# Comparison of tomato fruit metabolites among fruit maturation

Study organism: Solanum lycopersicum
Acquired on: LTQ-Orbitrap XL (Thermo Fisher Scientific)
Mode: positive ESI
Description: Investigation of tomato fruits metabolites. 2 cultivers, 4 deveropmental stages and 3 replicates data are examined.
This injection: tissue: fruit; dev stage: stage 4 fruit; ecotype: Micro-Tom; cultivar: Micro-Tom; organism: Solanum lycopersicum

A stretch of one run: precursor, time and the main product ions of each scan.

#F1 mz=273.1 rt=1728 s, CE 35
254.8; 0.012
272.8; 1.000

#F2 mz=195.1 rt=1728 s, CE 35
107.0; 0.001
120.1; 0.001
152.9; 0.001
153.9; 0.001
189.1; 0.001
194.8; 1.000

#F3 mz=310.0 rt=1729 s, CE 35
267.7; 0.019
309.7; 1.000

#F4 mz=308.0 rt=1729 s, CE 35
247.8; 0.001
248.8; 0.001
250.3; 0.001
261.8; 0.001
265.7; 0.020
266.8; 0.001
279.8; 0.003
289.2; 0.001
289.9; 0.005
290.7; 0.004
307.6; 1.000

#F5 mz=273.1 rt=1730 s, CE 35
254.9; 0.011
272.7; 1.000

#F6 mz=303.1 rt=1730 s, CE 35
284.8; 0.008
302.8; 1.000

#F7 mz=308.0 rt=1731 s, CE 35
265.6; 0.016
307.7; 1.000

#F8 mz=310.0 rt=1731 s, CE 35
267.7; 0.018
309.7; 1.000

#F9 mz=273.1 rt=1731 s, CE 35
226.8; 0.005
254.7; 0.013
272.8; 1.000

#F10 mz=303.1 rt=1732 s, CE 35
284.8; 0.006
302.8; 1.000

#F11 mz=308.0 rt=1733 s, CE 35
181.8; 0.001
217.9; 0.001
243.8; 0.001
248.1; 0.001
261.8; 0.001
262.8; 0.001
265.7; 0.020
266.8; 0.001
272.2; 0.001
272.9; 0.001
279.8; 0.003
287.3; 0.001
289.8; 0.003
290.8; 0.003
307.6; 1.000

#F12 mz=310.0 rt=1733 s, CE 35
267.6; 0.020
309.7; 1.000

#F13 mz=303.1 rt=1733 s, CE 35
284.8; 0.008
302.8; 1.000

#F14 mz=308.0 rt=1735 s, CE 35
122.9; 0.001
168.9; 0.001
218.9; 0.001
244.1; 0.001
245.1; 0.001
249.7; 0.001
261.8; 0.001
265.6; 0.017
266.8; 0.001
272.7; 0.002
288.9; 0.001
289.8; 0.003
290.8; 0.002
307.6; 1.000

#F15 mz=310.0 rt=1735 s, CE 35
267.7; 0.020
291.9; 0.006
309.7; 1.000

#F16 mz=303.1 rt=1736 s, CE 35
284.8; 0.011
285.7; 0.005
302.8; 1.000

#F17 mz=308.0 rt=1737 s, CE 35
265.5; 0.014
307.7; 1.000

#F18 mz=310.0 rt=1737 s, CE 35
267.7; 0.017
291.9; 0.006
309.7; 1.000

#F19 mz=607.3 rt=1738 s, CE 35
607.0; 1.000

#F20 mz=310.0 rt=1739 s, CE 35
267.6; 0.013
291.8; 0.007
309.7; 1.000

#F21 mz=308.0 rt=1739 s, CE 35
265.6; 0.016
289.7; 0.005
307.7; 1.000

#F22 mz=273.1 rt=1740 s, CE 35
254.7; 0.018
272.8; 1.000

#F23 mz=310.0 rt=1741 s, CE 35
267.7; 0.015
291.8; 0.005
309.7; 1.000

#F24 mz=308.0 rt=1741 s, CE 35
265.6; 0.021
289.9; 0.006
307.7; 1.000

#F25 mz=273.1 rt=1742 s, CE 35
254.7; 0.017
272.8; 1.000

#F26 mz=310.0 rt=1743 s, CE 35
233.1; 0.001
251.9; 0.001
263.7; 0.001
267.1; 0.002
267.7; 0.017
268.7; 0.001
281.8; 0.003
290.0; 0.001
291.2; 0.001
291.8; 0.005
309.7; 1.000

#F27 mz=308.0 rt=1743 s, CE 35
265.7; 0.022
307.7; 1.000

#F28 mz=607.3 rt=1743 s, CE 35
607.0; 1.000

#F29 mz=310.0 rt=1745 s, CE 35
267.6; 0.014
291.9; 0.006
309.7; 1.000

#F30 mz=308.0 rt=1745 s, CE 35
144.9; 0.001
182.0; 0.001
239.8; 0.001
265.6; 0.017
266.7; 0.001
280.8; 0.001
289.2; 0.001
289.9; 0.003
290.8; 0.003
307.7; 1.000

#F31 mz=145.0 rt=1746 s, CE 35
144.6; 1.000

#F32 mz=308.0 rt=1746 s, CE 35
244.1; 0.001
247.7; 0.001
248.9; 0.001
265.7; 0.019
266.9; 0.001
268.1; 0.001
272.8; 0.002
279.7; 0.002
280.9; 0.001
289.1; 0.001
289.9; 0.002
290.8; 0.002
307.6; 1.000

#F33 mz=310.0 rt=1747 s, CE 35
168.9; 0.001
251.8; 0.001
256.7; 0.001
263.8; 0.003
264.9; 0.001
267.7; 0.017
268.9; 0.001
281.7; 0.002
282.8; 0.001
292.7; 0.002
309.6; 1.000

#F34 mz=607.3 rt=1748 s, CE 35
395.9; 0.005
607.0; 1.000

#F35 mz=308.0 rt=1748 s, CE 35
265.6; 0.015
307.7; 1.000

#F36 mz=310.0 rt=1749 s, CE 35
267.7; 0.017
292.0; 0.007
309.7; 1.000

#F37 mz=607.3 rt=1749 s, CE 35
607.0; 1.000

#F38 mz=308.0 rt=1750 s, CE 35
265.7; 0.020
307.7; 1.000

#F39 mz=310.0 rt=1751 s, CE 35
207.8; 0.001
241.9; 0.001
251.9; 0.001
267.6; 0.020
273.9; 0.001
281.7; 0.002
291.8; 0.006
292.9; 0.002
309.7; 1.000

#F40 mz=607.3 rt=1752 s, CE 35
607.1; 1.000

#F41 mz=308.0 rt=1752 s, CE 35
265.6; 0.018
289.8; 0.006
307.7; 1.000

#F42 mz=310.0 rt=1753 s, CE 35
267.6; 0.017
291.8; 0.005
309.7; 1.000

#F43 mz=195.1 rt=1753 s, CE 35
134.9; 0.001
148.9; 0.001
166.9; 0.001
174.0; 0.001
189.0; 0.001
194.7; 1.000

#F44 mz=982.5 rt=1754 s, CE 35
324.5; 0.374
355.7; 0.208
437.1; 0.194
456.0; 0.293
456.7; 0.850
485.9; 0.251
486.6; 0.786
508.7; 0.294
615.0; 0.197
617.9; 0.753
618.6; 1.000
801.6; 0.524
802.4; 0.273
846.8; 0.227
963.3; 0.354
964.0; 0.593
976.8; 0.179
982.7; 0.302

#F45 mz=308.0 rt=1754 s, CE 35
186.2; 0.001
248.0; 0.001
261.9; 0.001
265.7; 0.018
266.8; 0.003
271.7; 0.001
279.8; 0.003
280.7; 0.001
284.8; 0.001
287.8; 0.001
289.8; 0.004
290.7; 0.003
307.6; 1.000

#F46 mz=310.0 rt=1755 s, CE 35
245.9; 0.001
249.8; 0.001
250.8; 0.001
264.8; 0.001
267.6; 0.017
268.8; 0.002
281.8; 0.003
283.1; 0.001
291.8; 0.004
292.7; 0.001
301.0; 0.001
309.7; 1.000

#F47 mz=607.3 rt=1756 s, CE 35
607.0; 1.000

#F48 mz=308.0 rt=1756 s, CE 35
265.8; 0.020
307.7; 1.000

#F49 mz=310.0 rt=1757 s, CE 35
267.7; 0.016
309.7; 1.000

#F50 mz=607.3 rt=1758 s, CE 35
607.0; 1.000

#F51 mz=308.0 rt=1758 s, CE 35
265.7; 0.020
307.7; 1.000

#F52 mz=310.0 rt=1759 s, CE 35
267.6; 0.018
309.7; 1.000

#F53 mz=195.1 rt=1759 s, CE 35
108.9; 0.001
121.0; 0.001
148.9; 0.001
151.0; 0.001
158.9; 0.001
162.1; 0.001
189.1; 0.001
194.8; 1.000

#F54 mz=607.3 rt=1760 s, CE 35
607.0; 1.000

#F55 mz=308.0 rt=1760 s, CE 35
265.6; 0.021
307.7; 1.000

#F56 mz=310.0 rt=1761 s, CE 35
267.7; 0.021
309.7; 1.000

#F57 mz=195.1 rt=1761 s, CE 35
108.9; 0.001
121.0; 0.001
124.9; 0.001
136.0; 0.001
138.9; 0.001
151.0; 0.001
159.1; 0.001
165.1; 0.001
166.9; 0.001
173.9; 0.001
176.8; 0.001
194.7; 1.000

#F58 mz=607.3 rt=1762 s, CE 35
396.0; 0.005
607.0; 1.000

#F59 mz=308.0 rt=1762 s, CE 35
265.7; 0.018
289.9; 0.006
307.7; 1.000

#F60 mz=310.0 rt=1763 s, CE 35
267.6; 0.018
309.7; 1.000
